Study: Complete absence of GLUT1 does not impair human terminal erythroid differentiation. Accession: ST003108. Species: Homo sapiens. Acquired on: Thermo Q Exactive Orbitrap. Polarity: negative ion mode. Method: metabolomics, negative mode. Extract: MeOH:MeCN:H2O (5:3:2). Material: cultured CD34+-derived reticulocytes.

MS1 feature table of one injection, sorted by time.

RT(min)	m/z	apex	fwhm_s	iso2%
0.58	224.8655	3.5e4	4	-
0.58	384.9107	3.1e4	2	-
0.58	180.8584	3.1e4	2	-
0.58	364.9440	3.1e4	2	-
0.58	196.9498	3.0e4	1	-
0.58	387.0105	2.8e4	2	-
0.58	460.1795	2.7e4	1	-
0.58	588.0741	2.4e4	4	-
0.58	726.0326	2.2e4	2	-
0.58	487.0996	2.1e4	2	-
0.58	228.0507	1.9e4	1	-
0.58	248.9567	1.0e4	3	-
0.59	267.0719	6.5e4	2	-
0.59	303.0943	5.4e4	2	-
0.59	523.9983	5.2e4	1	-
0.59	230.0066	5.1e4	1	-
0.59	625.9486	4.2e4	2	-
0.59	390.8999	4.2e4	1	-
0.59	284.9779	3.9e4	2	-
0.59	450.1185	3.9e4	2	-
0.59	258.0381	3.1e4	2	-
0.59	138.9788	2.8e4	3	-
0.59	207.0800	2.8e4	2	-
0.59	174.8597	2.7e4	1	-
0.59	272.0538	2.6e4	2	-
0.59	404.0533	2.5e4	1	-
0.59	286.1040	2.4e4	2	-
0.59	489.0710	2.3e4	2	-
0.59	276.0834	2.2e4	2	-
0.59	346.0552	2.0e4	2	-
0.59	167.9960	2.0e4	2	-
0.59	246.0727	1.9e4	2	-
0.59	168.0418	6.4e4	1	-
0.59	288.0835	6.1e4	2	-
0.59	266.0044	5.8e4	2	-
0.59	251.9888	5.3e4	2	-
0.59	388.0647	3.5e4	1	-
0.59	154.0133	1.9e4	2	-
0.60	158.0445	7.0e4	2	-
0.60	527.9699	6.9e4	2	-
0.60	448.0036	6.7e4	2	-
0.60	229.0824	6.5e4	2	-
0.60	362.1026	5.1e4	1	-
0.60	80.9620	4.0e4	3	-
0.60	628.0557	3.2e4	1	-
0.60	228.0623	2.6e4	3	-
0.60	424.1393	6.1e4	2	-
0.60	124.9899	5.2e4	2	-
0.60	719.1480	4.4e4	2	-
0.61	379.0823	6.3e4	2	-
0.61	288.0656	5.5e4	2	-
0.61	322.0692	7.0e4	2	-
0.61	396.0457	6.3e4	2	-
0.61	230.8994	5.7e4	2	-
0.61	326.9184	5.1e4	2	-
0.61	120.9263	4.9e4	1	-
0.61	277.0508	4.7e4	1	-
0.61	277.0328	4.6e4	4	-
0.61	171.0189	4.1e4	2	-
0.62	416.1092	6.4e4	2	-
0.62	527.0428	6.0e4	2	-
0.62	350.0407	5.9e4	2	-
0.62	172.0219	5.6e4	4	-
0.62	447.0370	5.1e4	1	-
0.62	213.0162	5.0e4	2	-
0.62	134.0458	4.7e4	7	-
0.62	106.9794	4.2e4	3	-
0.62	378.9557	4.1e4	3	-
0.62	98.0232	4.1e4	2	-
0.62	633.1470	6.6e4	1	-
0.62	463.0114	6.5e4	1	-
0.62	73.0279	5.6e4	3	-
0.62	551.0881	5.5e4	2	-
0.62	663.1368	4.9e4	1	-
0.62	661.1786	4.8e4	1	-
0.62	567.0614	4.6e4	3	-
0.62	514.9855	4.1e4	1	-
0.62	462.9733	3.9e4	1	-
0.62	565.1038	3.5e4	2	-
0.62	523.0564	3.3e4	1	-
0.63	189.0871	6.2e4	1	-
0.63	487.0171	5.2e4	1	-
0.63	138.9999	4.5e4	3	-
0.63	83.0122	4.2e4	2	-
0.63	553.0464	4.0e4	3	-
0.63	537.0717	3.6e4	3	-
0.63	501.0329	3.6e4	2	-
0.63	190.0168	3.6e4	1	-
0.64	182.0422	4.4e4	2	-
0.64	196.0581	3.8e4	2	-
0.64	220.0821	6.1e4	2	-
0.64	153.0156	5.2e4	3	-
0.64	222.0977	4.3e4	2	-
0.64	200.9329	2.2e4	3	-
0.64	380.9138	1.8e4	4	-
0.64	172.0007	1.7e4	2	-
0.64	635.0495	1.7e4	2	-
0.64	350.9629	1.6e4	2	-
0.64	569.0200	1.5e4	2	-
0.64	292.0026	1.5e4	2	-
